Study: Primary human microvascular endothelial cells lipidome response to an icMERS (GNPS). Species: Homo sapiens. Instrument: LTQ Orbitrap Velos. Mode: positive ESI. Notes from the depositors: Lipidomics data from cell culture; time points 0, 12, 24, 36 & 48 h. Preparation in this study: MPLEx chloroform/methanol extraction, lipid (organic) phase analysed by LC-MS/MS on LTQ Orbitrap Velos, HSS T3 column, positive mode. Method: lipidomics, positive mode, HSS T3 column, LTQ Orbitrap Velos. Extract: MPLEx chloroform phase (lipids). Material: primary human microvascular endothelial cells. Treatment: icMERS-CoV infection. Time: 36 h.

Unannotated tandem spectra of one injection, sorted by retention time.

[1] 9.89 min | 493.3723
Trace at m/z 325.2167 375.2075.
Minor at m/z 433.2849 435.3066 448.2640 476.2590 484.7437.
Major at m/z 475.3426.
Dominant at m/z 102.1350 392.2322.

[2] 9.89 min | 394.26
Trace at m/z 374.2433.
Minor at m/z 308.1961.
Major at m/z 309.1996.
Dominant at m/z 310.2019 376.2491 394.2598.

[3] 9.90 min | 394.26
Minor at m/z 309.2657 310.2520 374.3278 375.3988 377.2804.
Dominant at m/z 376.3278.

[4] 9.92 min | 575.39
Major at m/z 515.3389 559.4077.
Dominant at m/z 558.3593.

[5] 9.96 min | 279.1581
Trace at m/z 243.2583.
Minor at m/z 261.2056.
Major at m/z 149.0190.
Dominant at m/z 205.1322.

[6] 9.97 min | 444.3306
Minor at m/z 177.1117 227.1277 233.1895 427.3036.
Major at m/z 121.0645 209.1168 277.2157.
Dominant at m/z 133.0857 165.0907 315.1795.

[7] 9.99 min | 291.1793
Minor at m/z 89.0744 133.0728 149.0612 249.1743.
Major at m/z 169.1137 179.0618 221.0974.
Dominant at m/z 151.0904 235.0921 273.2048.

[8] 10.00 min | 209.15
Minor at m/z 125.1313 135.1047 139.0984 151.1431 153.1183 163.1515.
Major at m/z 121.1290 167.0182.
Dominant at m/z 149.0187 191.1027.

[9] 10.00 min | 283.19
Major at m/z 109.1008 163.1479 165.1635 195.1374 205.1584 233.1534 251.1638 265.2158.
Dominant at m/z 209.1532 283.1877.

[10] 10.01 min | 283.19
Minor at m/z 195.1576 205.1675 209.1412 223.1815 227.0526.
Major at m/z 233.1729 237.1915 247.2722 251.1894.
Dominant at m/z 265.1779.

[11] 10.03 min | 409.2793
Trace at m/z 251.1490.
Minor at m/z 287.2819 321.3542 349.3684 351.3085 363.3793 373.4307 374.4610.
Dominant at m/z 391.3217 392.3783.

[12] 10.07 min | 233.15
Minor at m/z 173.1939 175.2038 187.2112.
Major at m/z 135.0879 177.1372 191.1583 205.1862.
Dominant at m/z 149.0767 163.1129 215.1153.

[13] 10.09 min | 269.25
Minor at m/z 163.1616 177.1622 191.1802 223.1877.
Major at m/z 109.0934 123.1338 127.1078 137.1370.
Dominant at m/z 233.2393 251.1979.

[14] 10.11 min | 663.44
Minor at m/z 551.2220.
Major at m/z 607.3741.
Dominant at m/z 603.3963 646.4078.

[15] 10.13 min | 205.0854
Trace at m/z 147.1729 161.1388.
Minor at m/z 107.1439 121.0642 159.2061 163.1223 177.1936 187.1058.
Dominant at m/z 149.0526.

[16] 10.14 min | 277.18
Trace at m/z 193.1437 203.1521 231.2129 233.2172.
Minor at m/z 149.0807 155.1039 165.0644 249.1848.
Major at m/z 259.2207.
Dominant at m/z 221.1189.

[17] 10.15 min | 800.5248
Minor at m/z 220.9029 230.9227 239.0098 428.6784 440.8746.
Major at m/z 133.0855 256.2344 307.2621.
Dominant at m/z 227.2002 255.2320.

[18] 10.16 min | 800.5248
Minor at m/z 255.2274 409.3960 615.6093 769.8671.
Major at m/z 227.2607 765.5355 791.4832 792.1967.
Dominant at m/z 782.6600 783.5788.

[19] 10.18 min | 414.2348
Minor at m/z 255.1537 351.3244 354.3242 368.2985 395.3387.
Major at m/z 356.1790 369.2816 379.2808.
Dominant at m/z 396.2357 397.2255.

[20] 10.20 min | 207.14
Minor at m/z 149.0582 163.1835 165.0762 179.2052.
Major at m/z 123.1093 124.0511 137.1760 151.1826 189.1257.
Dominant at m/z 56.9692.

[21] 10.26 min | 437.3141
Dominant at m/z 308.1962 374.2430 392.2534.

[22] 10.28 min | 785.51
Trace at m/z 99.0436 131.0692 207.9978 228.2030 386.2726 484.3517.
Minor at m/z 139.0726 177.1111.
Major at m/z 133.0857.
Dominant at m/z 227.2002.

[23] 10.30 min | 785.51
Minor at m/z 375.3479 756.1005.
Major at m/z 227.2584 392.2031 393.2650 394.2442 725.4894.
Dominant at m/z 755.4244 768.6502 777.1926.

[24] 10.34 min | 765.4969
Minor at m/z 374.2953 392.3192 663.4045 730.3474 756.6645.
Major at m/z 580.6453 705.5360 747.5827 748.5663.
Dominant at m/z 735.9642.

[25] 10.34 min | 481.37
Dominant at m/z 98.9002 106.0429 124.0723 128.0282 140.1432 233.1499 369.2572 394.2651 454.8300 474.3099.

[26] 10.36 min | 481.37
Minor at m/z 392.3741 409.1016 421.4022 423.3396 464.3272 473.3745.
Major at m/z 393.2997 463.3626.
Dominant at m/z 394.2988 472.4811.

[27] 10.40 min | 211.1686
Trace at m/z 137.0959.
Minor at m/z 95.0851 97.1007 109.1009 123.0801 123.1165 127.0751 141.0908 165.1635.
Dominant at m/z 211.1689.

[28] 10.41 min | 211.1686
Minor at m/z 95.1335 111.1529 127.0894 137.1138 141.1169 155.0674.
Major at m/z 109.1313 123.0961 193.1727.
Dominant at m/z 165.1740.

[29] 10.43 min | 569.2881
Minor at m/z 265.1324 283.1221 486.3731 497.1342 551.3781.
Major at m/z 135.0420 325.1873 327.1831.
Dominant at m/z 285.0953 560.3951.

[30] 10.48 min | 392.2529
Trace at m/z 224.1388.
Minor at m/z 207.1125.
Major at m/z 374.2428 392.2532.
Dominant at m/z 308.1960.

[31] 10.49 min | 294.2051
Trace at m/z 238.2821.
Minor at m/z 276.3015.
Dominant at m/z 221.1437 277.1981.

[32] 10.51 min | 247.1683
Trace at m/z 135.0803 149.0959 203.1427.
Minor at m/z 149.0595 163.1115 201.1271 229.1584.
Major at m/z 177.0907 191.1064.
Dominant at m/z 247.1688.

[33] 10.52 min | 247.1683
Minor at m/z 107.0909 125.1247 135.1195 149.0961 201.1406 203.1438 219.1338.
Dominant at m/z 177.1070 191.1372 229.1823.

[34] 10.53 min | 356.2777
Trace at m/z 234.2079 300.1775 321.2233.
Minor at m/z 320.3629 338.2461.
Dominant at m/z 227.1156 339.2158.

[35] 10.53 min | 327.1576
Trace at m/z 135.0804 221.1506 233.0360.
Minor at m/z 98.9838 149.0596 267.1380 281.1160 291.2293.
Major at m/z 205.0856.
Dominant at m/z 309.1480.

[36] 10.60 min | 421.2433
Trace at m/z 235.1185 236.1261 253.1289 281.2448 337.1868.
Minor at m/z 375.2512.
Major at m/z 291.1937.
Dominant at m/z 376.2589.

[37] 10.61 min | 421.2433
Trace at m/z 320.1835 403.3246.
Minor at m/z 337.2024 375.2832 376.2834.
Dominant at m/z 319.1974.

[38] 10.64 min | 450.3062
Minor at m/z 348.2850 387.1888 394.1682 405.2929 414.3860 415.2643 441.4815.
Major at m/z 432.3088 433.2530.
Dominant at m/z 392.2686.

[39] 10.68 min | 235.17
Minor at m/z 175.1027 189.1830.
Major at m/z 97.1201 135.0959 151.1660 193.1213 207.1566.
Dominant at m/z 165.1084 179.1347 217.1527.

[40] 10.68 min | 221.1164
Trace at m/z 137.0595.
Minor at m/z 147.0802 151.0750 165.0908 175.1115 179.1063 193.1219 203.1426.
Major at m/z 165.0542.
Dominant at m/z 221.1169.

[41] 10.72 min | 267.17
Trace at m/z 209.2075.
Minor at m/z 98.9895 231.1991 249.2017.
Major at m/z 155.0050.
Dominant at m/z 211.0973.

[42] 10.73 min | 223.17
Trace at m/z 139.0753 153.0909 167.1066.
Dominant at m/z 223.1689.

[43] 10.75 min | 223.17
Minor at m/z 123.1098 139.1577 149.1224 163.1945 165.1479 167.0930 177.1929 195.1201 207.0937.
Dominant at m/z 205.1641.

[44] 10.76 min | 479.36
Trace at m/z 228.1562 391.2414 421.4091 433.5131.
Minor at m/z 367.3715 419.2964 462.3900 479.3670.
Major at m/z 461.3587.
Dominant at m/z 392.2771.

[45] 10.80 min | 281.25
Minor at m/z 123.1051 205.1620 206.0956 221.1455 223.1924 225.0936 235.2520.
Major at m/z 207.0894 245.2096.
Dominant at m/z 263.2155.

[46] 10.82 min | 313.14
Minor at m/z 91.1031 239.0321 277.2484 284.3072.
Major at m/z 135.0598 149.1420 257.1233 295.1638.
Dominant at m/z 191.1314 205.0855.

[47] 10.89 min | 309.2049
Trace at m/z 161.1690 193.1620 231.1982 273.2281.
Minor at m/z 115.0874 263.2080 291.2301.
Major at m/z 277.1627.
Dominant at m/z 221.1302 253.1825.

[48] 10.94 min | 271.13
Minor at m/z 227.1883.
Major at m/z 89.0567 133.0566 149.0974 177.0833 183.1233 209.0676 215.0247.
Dominant at m/z 165.0932 253.1870.

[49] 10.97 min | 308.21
Minor at m/z 115.1282 224.1453 252.2620 276.1104.
Major at m/z 207.0270 221.1194 277.1830 290.1682 291.2768.
Dominant at m/z 253.1806.

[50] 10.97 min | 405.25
Trace at m/z 219.1245.
Minor at m/z 169.1333 291.1938 321.1917.
Major at m/z 170.1412.
Dominant at m/z 303.1810 375.2509.

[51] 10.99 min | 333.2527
Minor at m/z 135.0654 183.1389 189.1276 233.1341 259.2163 275.2511 305.2445.
Major at m/z 149.0716 287.1996.
Dominant at m/z 315.2310.

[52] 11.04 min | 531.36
Minor at m/z 121.0643 177.1116 209.1170 233.1909 321.2413.
Major at m/z 133.0855 165.0906 277.2153.
Dominant at m/z 359.2052 471.3299.

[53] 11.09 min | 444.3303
Minor at m/z 177.1118 227.1273 233.1895 427.3041.
Major at m/z 121.0645 165.0907 209.1168 277.2157.
Dominant at m/z 133.0857 315.1795.

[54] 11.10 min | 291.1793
Minor at m/z 133.1242 149.0711 245.1807 249.2115 259.1514.
Major at m/z 151.0694 169.1250 179.0626.
Dominant at m/z 235.0436 273.1672.

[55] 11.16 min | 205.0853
Trace at m/z 123.1378 158.9322.
Minor at m/z 163.1385 177.0007 187.0738.
Major at m/z 135.0565.
Dominant at m/z 149.0063.

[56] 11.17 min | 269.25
Minor at m/z 163.1731 177.1687 191.2021 225.2460.
Major at m/z 109.1091 123.1295 127.1025 137.1217.
Dominant at m/z 233.2366 251.2007.

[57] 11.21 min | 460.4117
Trace at m/z 209.1507 235.1664.
Minor at m/z 321.2757 347.2914.
Major at m/z 140.1432 348.2862.
Dominant at m/z 460.4115.

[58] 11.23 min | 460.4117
Trace at m/z 227.2425 349.4177 353.1848 405.2192 442.3002.
Minor at m/z 140.1478 443.3112.
Major at m/z 321.2894.
Dominant at m/z 348.3229.

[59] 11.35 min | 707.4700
Trace at m/z 698.8619.
Minor at m/z 689.6097 691.4862.
Dominant at m/z 647.4212 690.4537.

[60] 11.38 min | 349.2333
Minor at m/z 123.0637 149.0895 195.1963 247.1697 291.1535 303.2209 321.2419.
Major at m/z 249.1555.
Dominant at m/z 279.1483 331.2343.

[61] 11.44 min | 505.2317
Minor at m/z 383.1302 399.1497 486.3068.
Major at m/z 227.2291 447.3038 469.4265 488.3438.
Dominant at m/z 393.2380 467.3543 487.3064.

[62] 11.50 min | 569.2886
Minor at m/z 265.1395 486.3185 497.1706 551.3977.
Major at m/z 135.0726 327.2035 560.9271.
Dominant at m/z 285.1408 325.1925 560.2762.

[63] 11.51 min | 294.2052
Trace at m/z 165.0542 175.1111 294.2027.
Minor at m/z 161.0959.
Major at m/z 203.1064.
Dominant at m/z 221.1169.

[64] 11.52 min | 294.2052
Dominant at m/z 221.1468 277.1831.

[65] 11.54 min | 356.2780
Trace at m/z 234.1241 300.2467 321.2466 356.2820.
Minor at m/z 320.2665.
Dominant at m/z 227.0831 339.2406.

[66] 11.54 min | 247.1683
Trace at m/z 135.0803 149.0958 203.1428.
Minor at m/z 149.0595 163.1116 191.1064 201.1272 229.1584.
Major at m/z 177.0908.
Dominant at m/z 247.1689.

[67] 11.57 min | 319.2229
Minor at m/z 137.0973 149.0848 179.1014 197.1101 207.0786 291.2366.
Major at m/z 221.1670 263.0872 301.2058.
Dominant at m/z 249.1330.

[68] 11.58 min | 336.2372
Minor at m/z 177.2257 192.2324 280.2673 304.2708 308.2950.
Major at m/z 195.1291 196.1671 291.2110 319.3259.
Dominant at m/z 318.2538.

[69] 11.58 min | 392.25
Trace at m/z 207.1115 309.1698.
Minor at m/z 306.1803 374.2429.
Major at m/z 307.1837.
Dominant at m/z 308.1865 392.2446.

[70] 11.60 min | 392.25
Trace at m/z 290.1837 306.2515 375.0276.
Minor at m/z 307.2239.
Major at m/z 308.1990.
Dominant at m/z 374.2173.

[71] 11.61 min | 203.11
Trace at m/z 135.0803 175.0754.
Minor at m/z 175.1114.
Major at m/z 161.0959.
Dominant at m/z 203.1063.

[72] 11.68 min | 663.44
Trace at m/z 602.8050 654.9189.
Minor at m/z 551.2924.
Major at m/z 607.4119.
Dominant at m/z 603.4289 646.3978.

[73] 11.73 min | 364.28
Minor at m/z 246.1484 290.1561 291.2290 304.2664 308.2751 328.2830 332.2257.
Major at m/z 319.2107.
Dominant at m/z 346.2384 347.3342.

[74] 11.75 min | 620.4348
Minor at m/z 147.0802 209.1168 259.2051 321.2416.
Major at m/z 121.0644 165.0907 177.1118 233.1895.
Dominant at m/z 133.0857 277.2157.

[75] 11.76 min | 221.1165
Trace at m/z 161.0959.
Minor at m/z 147.0802 151.0751 165.0907 175.1113 179.1064 193.1219 203.1427.
Major at m/z 165.0542.
Dominant at m/z 221.1169.

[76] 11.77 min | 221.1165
Trace at m/z 133.1349 135.0257 175.0945 177.2289 193.2080.
Minor at m/z 137.1333 163.1651 179.1816.
Dominant at m/z 165.1030 203.1839.

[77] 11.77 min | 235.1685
Minor at m/z 97.1007 123.0439 137.0596 147.0802 161.0959 179.1065 217.1586.
Major at m/z 151.0751 165.0908.
Dominant at m/z 235.1690.

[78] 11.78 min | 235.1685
Minor at m/z 137.1024 161.1261.
Major at m/z 83.1132 97.1182 151.0988 193.1233 207.1480.
Dominant at m/z 165.1075 179.1032 217.1773.

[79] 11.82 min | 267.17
Trace at m/z 209.2342 231.1978.
Minor at m/z 99.0195 249.2345.
Major at m/z 155.0627.
Dominant at m/z 211.0808.

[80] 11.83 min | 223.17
Minor at m/z 109.1442 123.1010 139.1330 149.1208 153.1473 167.1092 177.2108 187.1653.
Major at m/z 207.0541.
Dominant at m/z 205.1785.

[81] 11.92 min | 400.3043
Minor at m/z 101.0955 133.0854 300.1626.
Major at m/z 121.0644 143.0099 165.0905 344.1330.
Dominant at m/z 199.0724 200.0759 271.1533.

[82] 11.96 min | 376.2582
Minor at m/z 275.1821 318.2868 357.3878.
Major at m/z 274.1841 291.2122 292.2381 302.1898 359.2315.
Dominant at m/z 293.1996 358.2778.

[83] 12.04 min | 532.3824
Minor at m/z 147.0801 515.3568.
Major at m/z 121.0644 177.1116 209.1167 233.1893 403.2315.
Dominant at m/z 133.0856 165.0906 277.2155.

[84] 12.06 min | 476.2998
Trace at m/z 173.1118 235.0804 403.2800 420.2495 441.3449 457.5584.
Minor at m/z 309.2003 458.5541.
Dominant at m/z 191.1136 459.2738.

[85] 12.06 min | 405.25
Trace at m/z 219.1245.
Minor at m/z 169.1332 291.1937 321.1915.
Major at m/z 170.1411.
Dominant at m/z 303.1808 375.2507.

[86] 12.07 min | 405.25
Trace at m/z 169.1240 349.1218 375.8893 387.2993.
Minor at m/z 170.1539.
Dominant at m/z 303.1665 375.2570.

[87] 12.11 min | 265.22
Minor at m/z 137.0902 163.1082 177.2192 181.1774 191.1455 207.2107 209.1653 219.2706.
Major at m/z 229.2122.
Dominant at m/z 247.2266.

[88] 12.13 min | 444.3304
Minor at m/z 177.1116 227.1272 233.1893 427.3041.
Major at m/z 121.0644 209.1167 277.2155.
Dominant at m/z 133.0856 165.0906 315.1793.

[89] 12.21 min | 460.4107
Trace at m/z 349.3248 442.3927 443.4002.
Minor at m/z 140.1071 347.3371.
Major at m/z 321.3175.
Dominant at m/z 348.3600.

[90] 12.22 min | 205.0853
Trace at m/z 121.1037 147.1944 177.1634 187.2130.
Minor at m/z 109.1104 135.0948 163.1906.
Dominant at m/z 149.0285.

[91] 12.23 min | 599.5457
Trace at m/z 140.1073 488.1747.
Minor at m/z 348.2665 486.5880 581.4845.
Dominant at m/z 460.4329 487.4295 599.5403.

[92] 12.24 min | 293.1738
Trace at m/z 121.0282 123.1166 181.0495 209.1169 275.1633 275.2365.
Minor at m/z 109.1008 237.1118.
Major at m/z 149.0594.
Dominant at m/z 293.1738.

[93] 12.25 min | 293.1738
Minor at m/z 167.1006 219.2518 247.2947 257.1962 265.2077.
Dominant at m/z 109.1309 127.1068 149.0641 237.1544 275.1811.

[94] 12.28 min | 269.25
Minor at m/z 163.1661 177.1823 191.1651 213.1141.
Major at m/z 109.0953 123.1050 127.1081 137.0893.
Dominant at m/z 233.2266 251.1964.

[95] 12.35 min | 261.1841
Trace at m/z 135.0802 187.1116 201.1273 233.1167 233.1511.
Minor at m/z 149.0595 177.0907 191.1063 243.1739.
Dominant at m/z 261.1841.

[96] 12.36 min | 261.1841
Minor at m/z 135.0892 149.1356 187.2080 201.1690 203.1526 215.1793.
Major at m/z 177.2010 205.1973.
Dominant at m/z 191.1126 243.1847.

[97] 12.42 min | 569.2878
Minor at m/z 173.0929 283.1259 457.3241 560.9665.
Major at m/z 265.1388 327.1682 560.2659.
Dominant at m/z 135.0573 285.1386 325.1816.

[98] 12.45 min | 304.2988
Minor at m/z 91.0552 181.1582 182.1559 220.1241 233.2639 248.2407 258.3004.
Major at m/z 234.1568 287.1528.
Dominant at m/z 286.2601.

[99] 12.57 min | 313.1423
Minor at m/z 238.9955 257.2382.
Major at m/z 91.0736 135.0888 149.0027 284.3127 285.2726 295.2511.
Dominant at m/z 191.0927 205.0490.

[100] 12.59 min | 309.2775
Minor at m/z 109.1189 135.1772 149.1363 151.1346 195.2351 221.1365 253.1933 277.1884.
Major at m/z 273.2466.
Dominant at m/z 291.2777.

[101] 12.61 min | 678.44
Trace at m/z 235.1294 291.2196 335.2674 352.9496 643.4634.
Minor at m/z 606.9014 648.3644 660.8552.
Major at m/z 670.0906.
Dominant at m/z 661.5276.

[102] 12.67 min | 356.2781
Trace at m/z 288.2207 300.2441 311.3377 320.3162 321.1757.
Minor at m/z 338.2413.
Dominant at m/z 227.1129 339.2448.

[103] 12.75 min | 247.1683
Trace at m/z 149.0959.
Minor at m/z 135.0802 149.0595 163.1116 173.0959 177.0907 191.1064 201.1272 229.1584.
Dominant at m/z 247.1689.

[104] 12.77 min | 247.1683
Minor at m/z 149.0684 189.2278 201.1985 205.2174 219.1898.
Major at m/z 107.0621 163.1168 177.1214 191.1578.
Dominant at m/z 229.1537.

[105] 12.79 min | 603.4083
Minor at m/z 149.0955 177.1117 209.1167 259.2049.
Major at m/z 121.0644 147.0801 165.0907.
Dominant at m/z 133.0855 233.1893 277.2155.

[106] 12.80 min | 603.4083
Minor at m/z 133.0530 177.1727 265.1490 585.2927.
Major at m/z 515.3693 559.3978 560.3866.
Dominant at m/z 277.2080 321.2347 491.2960.

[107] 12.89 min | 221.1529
Minor at m/z 99.1274 133.0769 147.1322 163.0645 175.2284 179.1389 193.1808.
Major at m/z 151.0784 165.1647.
Dominant at m/z 203.1167.

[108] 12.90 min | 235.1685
Trace at m/z 147.0803 175.1115 193.1220.
Minor at m/z 137.0596 151.0751 161.0959 179.1064 217.1584.
Major at m/z 165.0908.
Dominant at m/z 235.1688.

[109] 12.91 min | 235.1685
Minor at m/z 161.1158 175.1504 189.1616.
Major at m/z 137.1027 179.1320 193.1527 207.1637.
Dominant at m/z 151.0918 165.1393 217.1956.

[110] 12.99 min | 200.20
Minor at m/z 178.0337.
Major at m/z 158.0099 160.0223 164.1635.
Dominant at m/z 140.0864 147.1678 159.0247 165.0931 173.0977 182.1392.

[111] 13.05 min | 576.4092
Minor at m/z 166.0942.
Major at m/z 121.0642 134.0888 165.0909 177.1113 233.1894 234.1932 277.2158.
Dominant at m/z 133.0856 278.2187.

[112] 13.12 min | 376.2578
Minor at m/z 275.1478 318.2538 357.2141.
Major at m/z 274.2278 291.1696 292.1801 293.1793 302.1183 359.2226.
Dominant at m/z 358.2266.

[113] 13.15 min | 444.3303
Minor at m/z 177.1118 227.1274 233.1894 427.3043.
Major at m/z 121.0644 209.1169 277.2156.
Dominant at m/z 133.0857 165.0907 315.1794.

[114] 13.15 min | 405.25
Trace at m/z 155.1176 219.1250.
Minor at m/z 169.1333 291.1936 321.1915.
Major at m/z 170.1411.
Dominant at m/z 303.1808 375.2507.

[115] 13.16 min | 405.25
Trace at m/z 387.2840.
Minor at m/z 169.1580 170.1161.
Dominant at m/z 303.1796 375.2153.

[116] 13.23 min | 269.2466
Major at m/z 95.0850 127.1114 149.1321 163.1478 233.2258 269.2455.
Dominant at m/z 109.1008 123.1165 137.1322 191.1791.

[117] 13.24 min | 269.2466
Minor at m/z 163.1794 177.1990 191.1934 207.2199.
Major at m/z 109.1181 123.1228 127.1143 137.1372 251.1743.
Dominant at m/z 233.2104.

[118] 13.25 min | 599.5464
Trace at m/z 461.1014 582.3982.
Minor at m/z 140.1000 348.2500.
Dominant at m/z 460.3891 487.4376.
